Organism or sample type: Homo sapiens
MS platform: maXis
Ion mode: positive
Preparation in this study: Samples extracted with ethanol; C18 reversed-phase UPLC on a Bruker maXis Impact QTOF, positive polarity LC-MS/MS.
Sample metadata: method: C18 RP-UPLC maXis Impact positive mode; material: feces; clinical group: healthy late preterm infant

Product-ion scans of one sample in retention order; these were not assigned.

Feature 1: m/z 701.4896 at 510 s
701.490 (1000) 184.077 (33) 309.284 (23) 699.509 (21) 311.292 (20) 699.472 (20) 310.288 (20) 365.140 (17)
687.484 (16) 133.087 (14)

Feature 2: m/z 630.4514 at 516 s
175.135 (1000) 117.092 (933) 627.445 (808) 389.254 (696) 447.299 (637) 621.426 (473) 563.379 (467) 505.338 (431)
313.204 (420) 233.180 (392)

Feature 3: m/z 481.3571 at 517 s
481.357 (1000) 125.096 (75) 189.112 (42) 97.103 (42) 161.134 (29) 479.348 (28) 478.364 (28)

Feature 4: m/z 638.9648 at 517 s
325.203 (1000) 337.111 (759) 637.402 (357) 117.092 (349) 635.434 (343) 175.134 (309) 447.296 (220) 326.206 (210)
621.421 (195) 563.377 (183)

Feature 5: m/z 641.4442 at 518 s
641.444 (1000) 325.204 (105) 337.111 (81) 639.448 (30) 149.061 (27) 303.146 (27) 117.090 (26) 621.429 (22)
389.254 (19) 638.403 (18)

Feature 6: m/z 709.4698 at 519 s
709.470 (1000) 365.141 (271) 401.291 (104) 323.091 (80) 707.405 (80) 357.269 (79) 707.495 (60) 366.145 (59)
706.391 (57) 184.076 (44)

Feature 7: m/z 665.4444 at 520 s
665.443 (1000) 357.267 (159) 663.467 (114) 365.140 (95) 401.293 (60) 279.066 (57) 663.395 (48) 325.203 (47)
437.238 (46) 323.089 (44)

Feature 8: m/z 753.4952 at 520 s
753.495 (1000) 401.292 (105) 323.089 (63) 445.320 (50) 751.523 (48) 357.265 (42) 367.115 (31) 184.075 (30)
339.253 (26) 279.064 (25)

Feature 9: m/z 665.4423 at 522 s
665.444 (1000) 357.269 (148) 663.470 (95) 365.141 (79) 325.203 (71) 401.288 (69) 279.068 (65) 313.239 (55)
358.272 (45) 437.232 (43)

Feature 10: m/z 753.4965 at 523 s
753.496 (1000) 401.293 (95) 357.265 (73) 751.528 (64) 323.092 (55) 445.318 (49) 184.076 (41) 279.066 (35)
419.225 (30) 367.117 (25)

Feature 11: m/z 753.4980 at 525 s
753.497 (1000) 401.291 (92) 323.091 (63) 751.518 (59) 357.266 (40) 445.320 (40) 133.087 (38) 184.076 (35)
279.061 (35) 419.220 (20)

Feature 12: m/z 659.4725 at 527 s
117.092 (1000) 175.135 (691) 447.299 (428) 389.257 (406) 563.385 (393) 233.178 (348) 657.499 (331) 505.339 (315)
157.126 (297) 657.465 (289)

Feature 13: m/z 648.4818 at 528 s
337.110 (1000) 117.092 (161) 175.136 (134) 338.110 (131) 108.086 (113) 645.492 (83) 87.043 (66) 157.127 (58)
233.179 (52) 99.082 (50)

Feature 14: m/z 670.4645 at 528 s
670.464 (1000) 667.518 (76) 365.142 (49) 668.525 (40) 667.455 (37) 117.092 (34) 447.298 (24) 325.203 (24)
505.336 (22) 389.257 (20)

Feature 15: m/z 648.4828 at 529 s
337.110 (1000) 117.092 (166) 175.136 (153) 338.114 (131) 108.086 (116) 645.496 (109) 87.044 (109) 157.124 (109)
278.993 (78) 115.076 (75)

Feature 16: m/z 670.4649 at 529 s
670.465 (1000) 667.518 (55) 667.452 (40) 407.208 (37) 668.521 (30) 117.092 (30) 365.139 (28) 389.258 (21)
175.135 (19) 447.299 (17)

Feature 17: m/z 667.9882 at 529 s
665.445 (1000) 666.449 (440) 357.266 (206) 365.139 (120) 175.136 (118) 117.091 (107) 389.258 (89) 279.065 (86)
325.201 (81) 505.338 (80)

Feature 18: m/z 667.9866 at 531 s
665.444 (1000) 666.449 (348) 357.264 (143) 365.140 (133) 117.092 (113) 175.137 (102) 407.214 (94) 325.206 (88)
313.239 (83) 389.257 (81)

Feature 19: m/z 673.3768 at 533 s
670.464 (1000) 670.964 (691) 673.375 (558) 671.466 (350) 407.208 (261) 669.956 (159) 617.313 (66) 408.214 (63)
543.240 (28) 487.174 (28)

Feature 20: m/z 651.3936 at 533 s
337.109 (1000) 278.994 (244) 338.113 (238) 117.091 (50) 648.427 (49) 335.059 (49) 297.005 (47) 649.437 (47)
115.076 (46) 409.132 (43)

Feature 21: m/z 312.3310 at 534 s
312.330 (1000) 149.061 (726) 105.034 (252) 88.076 (156) 150.063 (42) 310.313 (20) 85.101 (16) 242.291 (14)
95.084 (12)

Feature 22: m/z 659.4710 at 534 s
115.076 (1000) 657.494 (657) 117.092 (312) 445.283 (294) 387.240 (259) 175.134 (245) 97.066 (196) 329.198 (194)
383.213 (194) 213.114 (188)

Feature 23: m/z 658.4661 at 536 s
115.076 (1000) 655.440 (576) 655.946 (365) 387.240 (288) 656.444 (273) 445.282 (231) 311.187 (180) 503.320 (170)
157.125 (149) 329.200 (141)

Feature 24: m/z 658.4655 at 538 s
655.441 (1000) 655.940 (582) 656.445 (381) 115.076 (294) 656.941 (109) 117.092 (84) 387.238 (70) 85.102 (58)
305.163 (54) 133.086 (54)

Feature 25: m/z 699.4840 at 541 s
699.485 (1000) 117.092 (30) 184.075 (27) 175.134 (26) 447.297 (26) 389.255 (22) 505.341 (20) 679.468 (20)
563.381 (19) 99.081 (17)

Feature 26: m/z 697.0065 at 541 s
117.091 (1000) 175.136 (906) 447.296 (560) 695.477 (553) 505.342 (528) 563.382 (449) 389.254 (445) 186.127 (431)
621.421 (398) 157.107 (374)

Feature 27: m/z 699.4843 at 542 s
699.485 (1000) 117.091 (34) 389.255 (27) 447.297 (27) 175.134 (26) 505.339 (26) 679.466 (21) 563.383 (21)
184.075 (17) 621.419 (17)

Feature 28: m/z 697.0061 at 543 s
117.091 (1000) 693.455 (887) 447.297 (839) 694.462 (788) 505.339 (705) 175.134 (636) 186.127 (635) 389.258 (616)
695.473 (566) 563.386 (562)

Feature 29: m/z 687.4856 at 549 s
684.461 (1000) 684.960 (853) 685.465 (397) 115.076 (328) 387.238 (114) 445.281 (84) 685.968 (82) 175.135 (72)
687.495 (67) 503.325 (64)

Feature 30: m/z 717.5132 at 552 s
117.092 (1000) 175.134 (928) 447.295 (631) 389.255 (621) 505.340 (494) 563.383 (449) 233.178 (332) 331.213 (314)
679.462 (294) 157.124 (291)

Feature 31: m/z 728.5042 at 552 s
728.505 (1000) 725.488 (57) 724.976 (51) 725.839 (43) 117.091 (38) 505.337 (34) 175.135 (30) 389.255 (30)
447.297 (27) 726.497 (24)

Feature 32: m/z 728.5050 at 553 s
728.505 (1000) 725.497 (43) 447.298 (32) 725.837 (31) 117.091 (30) 505.339 (30) 724.974 (29) 389.255 (25)
175.135 (24) 679.464 (23)

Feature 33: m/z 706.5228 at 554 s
365.140 (1000) 117.091 (463) 108.086 (401) 175.134 (382) 157.124 (280) 703.464 (225) 115.076 (208) 87.044 (202)
233.177 (198) 702.960 (188)

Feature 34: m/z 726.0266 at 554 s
724.476 (1000) 723.485 (610) 723.396 (543) 175.134 (519) 389.256 (515) 117.091 (502) 505.338 (474) 447.299 (460)
621.422 (379) 724.405 (355)

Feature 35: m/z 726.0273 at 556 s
447.297 (1000) 723.485 (980) 724.481 (912) 117.091 (737) 175.135 (633) 505.342 (613) 389.254 (563) 563.382 (548)
723.402 (540) 679.464 (471)

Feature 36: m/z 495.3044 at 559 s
495.304 (1000) 209.036 (24)

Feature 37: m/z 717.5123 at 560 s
713.983 (1000) 714.486 (619) 115.075 (327) 714.985 (221) 447.298 (132) 117.091 (129) 445.282 (128) 175.135 (127)
715.533 (114) 389.253 (107)

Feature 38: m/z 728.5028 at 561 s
728.503 (1000) 725.838 (380) 726.172 (338) 725.504 (325) 726.501 (245) 184.075 (174) 726.984 (112) 725.417 (90)
570.475 (66) 115.076 (54)

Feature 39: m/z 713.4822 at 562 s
713.481 (1000) 87.044 (68) 117.092 (51) 505.337 (42) 175.135 (38) 157.123 (38) 115.076 (36) 621.422 (33)
563.380 (33) 690.479 (31)

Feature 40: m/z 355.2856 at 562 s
355.287 (1000) 354.413 (198) 355.419 (49)

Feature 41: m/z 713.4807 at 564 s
713.481 (1000) 117.092 (67) 87.044 (52) 115.076 (49) 447.299 (48) 679.467 (39) 108.087 (35) 99.081 (34)
563.381 (33) 710.428 (31)

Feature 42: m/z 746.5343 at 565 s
117.091 (1000) 447.297 (770) 389.255 (744) 175.134 (706) 505.340 (645) 563.381 (531) 233.178 (524) 621.422 (423)
679.463 (391) 157.123 (298)

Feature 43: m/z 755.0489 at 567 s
447.298 (1000) 117.091 (998) 175.135 (794) 184.075 (713) 505.340 (689) 563.384 (652) 389.255 (568) 621.425 (535)
679.463 (455) 737.508 (445)

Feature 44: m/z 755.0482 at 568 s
184.075 (1000) 117.091 (948) 447.296 (859) 505.339 (840) 175.135 (728) 563.381 (708) 621.422 (698) 389.255 (571)
115.076 (567) 679.469 (503)

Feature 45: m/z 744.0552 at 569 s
115.076 (1000) 742.503 (993) 117.091 (818) 175.134 (672) 505.336 (583) 563.380 (578) 447.297 (534) 389.254 (510)
387.237 (380) 621.423 (376)

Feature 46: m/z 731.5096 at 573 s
184.075 (1000) 87.044 (242) 117.091 (138) 417.251 (136) 475.293 (89) 175.134 (87) 533.338 (74) 359.207 (73)
115.076 (71) 99.081 (69)

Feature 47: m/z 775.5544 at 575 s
175.135 (1000) 117.091 (997) 505.338 (784) 447.298 (783) 389.255 (691) 563.380 (626) 621.424 (608) 233.178 (550)
157.123 (475) 679.460 (458)

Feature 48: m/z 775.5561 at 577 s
117.091 (1000) 447.296 (935) 389.254 (818) 505.339 (755) 175.135 (744) 563.379 (649) 621.424 (521) 679.464 (488)
233.178 (445) 157.105 (413)

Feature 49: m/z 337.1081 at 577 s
337.107 (1000) 335.186 (96)

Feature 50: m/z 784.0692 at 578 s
117.091 (1000) 175.135 (812) 447.299 (766) 621.424 (754) 184.075 (697) 505.340 (688) 563.379 (653) 389.254 (628)
679.465 (601) 186.126 (574)

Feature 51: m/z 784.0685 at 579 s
447.296 (1000) 117.091 (941) 563.381 (896) 505.339 (869) 389.253 (842) 184.076 (787) 621.424 (705) 175.135 (681)
186.126 (571) 115.076 (564)

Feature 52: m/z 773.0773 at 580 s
771.524 (1000) 117.091 (800) 115.076 (625) 447.296 (612) 175.135 (535) 505.337 (513) 389.255 (485) 563.381 (448)
621.421 (442) 679.463 (389)

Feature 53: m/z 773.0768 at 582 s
771.522 (1000) 117.091 (169) 115.075 (168) 447.298 (166) 505.336 (115) 389.253 (114) 563.380 (110) 175.134 (105)
679.465 (92) 445.282 (79)

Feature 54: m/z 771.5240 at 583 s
771.523 (1000) 117.091 (90) 115.075 (89) 563.382 (66) 175.134 (64) 447.298 (62) 505.340 (61) 157.124 (61)
389.255 (53) 87.044 (53)

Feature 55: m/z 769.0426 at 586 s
87.043 (1000) 157.122 (696) 621.426 (657) 115.075 (652) 117.090 (606) 99.080 (529) 233.177 (503) 737.504 (501)
679.467 (492) 184.078 (487)

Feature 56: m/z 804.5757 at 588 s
117.091 (1000) 175.134 (842) 447.297 (840) 389.255 (660) 621.422 (585) 679.464 (576) 505.339 (568) 233.177 (536)
563.381 (530) 115.075 (489)

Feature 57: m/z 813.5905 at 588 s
505.338 (1000) 447.297 (987) 117.091 (854) 175.134 (817) 563.381 (813) 679.466 (805) 621.422 (704) 389.255 (643)
737.504 (562) 186.126 (480)

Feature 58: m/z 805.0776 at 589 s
117.091 (1000) 175.134 (851) 447.297 (804) 389.256 (796) 505.339 (794) 563.382 (668) 621.423 (658) 679.463 (593)
115.075 (543) 233.177 (510)

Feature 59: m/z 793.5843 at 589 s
117.091 (1000) 175.134 (996) 108.086 (822) 137.108 (514) 157.124 (506) 87.043 (469) 115.075 (460) 233.177 (435)
99.080 (364) 166.130 (156)

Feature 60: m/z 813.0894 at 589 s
389.254 (1000) 621.422 (997) 447.299 (978) 175.135 (970) 117.091 (964) 505.339 (939) 563.382 (790) 679.463 (776)
737.502 (646) 157.106 (626)
